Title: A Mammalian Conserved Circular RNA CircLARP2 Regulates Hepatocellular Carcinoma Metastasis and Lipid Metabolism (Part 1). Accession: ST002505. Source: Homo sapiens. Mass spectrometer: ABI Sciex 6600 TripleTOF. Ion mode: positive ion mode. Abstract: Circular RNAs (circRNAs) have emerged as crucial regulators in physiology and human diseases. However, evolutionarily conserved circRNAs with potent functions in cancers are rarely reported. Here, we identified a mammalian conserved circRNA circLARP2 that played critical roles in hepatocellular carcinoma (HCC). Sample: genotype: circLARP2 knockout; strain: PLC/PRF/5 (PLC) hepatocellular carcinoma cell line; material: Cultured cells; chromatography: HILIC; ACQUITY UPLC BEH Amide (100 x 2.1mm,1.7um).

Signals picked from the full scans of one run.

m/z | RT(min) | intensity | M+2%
449.349 | 0.50 | 4.2e3 | -
303.304 | 0.51 | 2.2e4 | -
523.248 | 0.51 | 2.2e4 | -
628.597 | 0.51 | 2.0e4 | 24
149.095 | 0.51 | 1.6e4 | -
149.131 | 0.51 | 1.4e4 | -
319.188 | 0.51 | 1.4e4 | -
445.255 | 0.51 | 1.3e4 | -
184.168 | 0.51 | 1.2e4 | -
135.117 | 0.51 | 1.1e4 | -
405.260 | 0.51 | 1.1e4 | -
254.213 | 0.51 | 1.0e4 | -
214.179 | 0.51 | 8.5e3 | -
128.106 | 0.51 | 6.9e3 | -
121.101 | 0.51 | 6.5e3 | -
242.174 | 0.51 | 6.4e3 | -
107.084 | 0.51 | 6.4e3 | -
147.116 | 0.51 | 6.0e3 | -
530.344 | 0.51 | 6.0e3 | -
156.138 | 0.51 | 5.7e3 | -
161.133 | 0.51 | 4.9e3 | -
105.069 | 0.51 | 4.7e3 | -
210.186 | 0.51 | 4.7e3 | -
139.111 | 0.51 | 4.2e3 | -
380.351 | 0.51 | 3.9e3 | -
172.132 | 0.53 | 2.2e4 | -
546.520 | 0.53 | 1.9e4 | -
123.116 | 0.53 | 1.9e4 | -
155.106 | 0.53 | 1.8e4 | -
334.310 | 0.53 | 1.6e4 | -
189.114 | 0.53 | 1.6e4 | -
137.131 | 0.53 | 1.5e4 | -
95.085 | 0.53 | 1.4e4 | -
111.115 | 0.53 | 1.4e4 | -
272.107 | 0.53 | 1.3e4 | -
81.070 | 0.53 | 1.2e4 | -
153.090 | 0.53 | 1.1e4 | -
151.147 | 0.53 | 9.8e3 | -
165.164 | 0.53 | 9.4e3 | -
340.249 | 0.53 | 8.2e3 | -
308.290 | 0.53 | 7.2e3 | -
135.080 | 0.53 | 6.4e3 | -
97.100 | 0.53 | 6.0e3 | -
539.520 | 0.53 | 5.8e3 | -
286.279 | 0.54 | 1.9e4 | -
285.241 | 0.54 | 1.5e4 | -
354.278 | 0.54 | 9.4e3 | -
67.055 | 0.54 | 3.8e3 | -
249.134 | 0.55 | 2.0e4 | -
316.282 | 0.55 | 1.7e4 | -
169.049 | 0.55 | 1.1e4 | -
253.214 | 0.55 | 6.1e3 | -
491.457 | 0.56 | 1.9e4 | -
265.199 | 0.56 | 1.7e4 | -
468.388 | 0.56 | 1.4e4 | -
263.111 | 0.56 | 1.3e4 | -
350.304 | 0.56 | 1.1e4 | -
261.221 | 0.56 | 1.0e4 | -
111.091 | 0.56 | 5.0e3 | -
119.086 | 0.56 | 4.3e3 | -
197.153 | 0.56 | 3.3e3 | -
556.440 | 0.57 | 2.0e4 | -
600.466 | 0.57 | 1.8e4 | -
644.492 | 0.57 | 1.5e4 | -
672.521 | 0.57 | 1.2e4 | -
130.064 | 0.57 | 1.0e4 | -
336.290 | 0.57 | 8.0e3 | -
91.055 | 0.57 | 6.5e3 | -
311.233 | 0.57 | 5.0e3 | -
723.503 | 0.57 | 3.7e3 | -
207.123 | 0.57 | 2.7e3 | -
796.615 | 0.59 | 2.1e4 | -
795.604 | 0.59 | 2.1e4 | -
776.563 | 0.59 | 9.9e3 | -
289.294 | 0.59 | 8.0e3 | -
837.614 | 0.59 | 7.1e3 | -
805.551 | 0.59 | 6.7e3 | -
607.503 | 0.59 | 5.5e3 | -
754.530 | 0.60 | 1.9e4 | -
720.551 | 0.60 | 1.8e4 | -
690.539 | 0.60 | 1.8e4 | -
781.554 | 0.60 | 1.5e4 | -
800.615 | 0.60 | 1.5e4 | -
750.539 | 0.60 | 1.4e4 | -
724.523 | 0.60 | 1.2e4 | -
625.515 | 0.60 | 8.0e3 | -
627.531 | 0.60 | 7.8e3 | -
599.500 | 0.60 | 6.4e3 | -
364.260 | 0.60 | 6.1e3 | -
730.274 | 0.60 | 4.6e3 | -
784.150 | 0.60 | 3.3e3 | -
678.502 | 0.61 | 2.0e4 | 13
603.530 | 0.61 | 1.6e4 | -
692.552 | 0.61 | 1.0e4 | -
223.152 | 0.61 | 9.9e3 | -
651.530 | 0.61 | 5.4e3 | -
601.515 | 0.61 | 5.2e3 | -
728.553 | 0.61 | 4.8e3 | -
246.152 | 0.61 | 3.7e3 | -
738.504 | 0.61 | 3.5e3 | -
775.552 | 0.61 | 3.4e3 | -
700.524 | 0.61 | 3.3e3 | -
759.208 | 0.61 | 2.7e3 | -
400.373 | 0.62 | 1.1e4 | -
513.530 | 0.62 | 1.0e4 | -
575.500 | 0.62 | 9.4e3 | -
267.178 | 0.62 | 8.2e3 | -
529.526 | 0.62 | 4.9e3 | -
512.496 | 0.62 | 3.9e3 | -
501.495 | 0.62 | 3.6e3 | -
342.372 | 0.62 | 3.3e3 | -
674.504 | 0.62 | 2.3e3 | -
332.338 | 0.63 | 1.5e4 | -
390.354 | 0.63 | 1.3e4 | -
368.421 | 0.63 | 5.2e3 | -
389.112 | 0.63 | 4.0e3 | -
185.078 | 0.63 | 3.1e3 | -
303.172 | 0.64 | 7.5e3 | -
676.450 | 0.64 | 4.9e3 | -
418.391 | 0.64 | 4.7e3 | -
596.328 | 0.64 | 4.1e3 | -
770.500 | 0.64 | 4.0e3 | -
446.291 | 0.64 | 2.7e3 | -
648.418 | 0.64 | 2.5e3 | -
284.329 | 0.65 | 1.8e4 | -
550.346 | 0.65 | 1.2e4 | -
650.432 | 0.65 | 1.1e4 | -
312.361 | 0.65 | 8.7e3 | -
270.317 | 0.65 | 5.1e3 | -
160.042 | 0.65 | 5.0e3 | -
524.327 | 0.65 | 4.9e3 | -
813.676 | 0.65 | 4.8e3 | -
811.662 | 0.65 | 4.5e3 | -
740.521 | 0.65 | 3.9e3 | -
277.283 | 0.65 | 3.8e3 | -
696.431 | 0.65 | 3.7e3 | -
242.280 | 0.65 | 3.3e3 | -
554.286 | 0.65 | 3.1e3 | -
723.537 | 0.65 | 2.8e3 | -
298.348 | 0.65 | 2.8e3 | -
413.266 | 0.65 | 2.6e3 | -
705.581 | 0.66 | 2.2e4 | -
701.551 | 0.66 | 1.8e4 | -
273.424 | 0.66 | 1.3e4 | -
334.291 | 0.66 | 1.3e4 | -
725.552 | 0.66 | 8.7e3 | -
675.536 | 0.66 | 7.9e3 | -
520.330 | 0.66 | 7.2e3 | -
676.542 | 0.66 | 6.8e3 | -
741.520 | 0.66 | 5.5e3 | -
729.581 | 0.66 | 5.4e3 | -
652.404 | 0.66 | 5.1e3 | -
230.245 | 0.66 | 4.4e3 | -
610.185 | 0.66 | 3.5e3 | -
536.158 | 0.66 | 2.4e3 | -
310.307 | 0.68 | 9.9e3 | -
239.234 | 0.68 | 8.9e3 | -
790.565 | 0.68 | 7.8e3 | -
262.236 | 0.68 | 7.7e3 | -
377.260 | 0.68 | 7.6e3 | -
296.256 | 0.68 | 5.4e3 | -
766.529 | 0.68 | 4.8e3 | -
647.457 | 0.68 | 4.2e3 | -
268.271 | 0.68 | 4.2e3 | -
193.156 | 0.68 | 3.6e3 | -
776.553 | 0.68 | 3.3e3 | -
335.105 | 0.68 | 3.2e3 | -
120.080 | 0.68 | 2.7e3 | -
404.332 | 0.68 | 2.6e3 | -
314.275 | 0.69 | 1.7e4 | 11
387.306 | 0.69 | 1.2e4 | -
281.261 | 0.69 | 7.9e3 | -
607.387 | 0.69 | 6.8e3 | -
321.311 | 0.69 | 5.4e3 | -
336.324 | 0.69 | 4.9e3 | -
200.200 | 0.69 | 4.2e3 | -
512.502 | 0.69 | 3.6e3 | -
315.106 | 0.69 | 3.3e3 | -
356.064 | 0.70 | 1.3e4 | -
415.340 | 0.70 | 1.2e4 | -
265.251 | 0.70 | 1.2e4 | -
263.236 | 0.70 | 7.3e3 | -
295.206 | 0.70 | 3.7e3 | -
225.138 | 0.70 | 3.4e3 | -
364.255 | 0.70 | 3.2e3 | -
160.076 | 0.70 | 3.1e3 | -
352.317 | 0.70 | 2.7e3 | -
273.258 | 0.70 | 2.5e3 | -
610.177 | 0.70 | 2.5e3 | -
802.552 | 0.70 | 2.3e3 | -
207.156 | 0.70 | 2.3e3 | -
219.174 | 0.71 | 2.1e4 | -
220.175 | 0.71 | 4.5e3 | -
156.141 | 0.71 | 3.1e3 | -
358.980 | 0.71 | 2.3e3 | -
300.290 | 0.72 | 7.7e3 | -
124.088 | 0.72 | 4.9e3 | -
321.315 | 0.72 | 4.8e3 | -
381.300 | 0.72 | 4.3e3 | -
665.454 | 0.72 | 4.0e3 | -
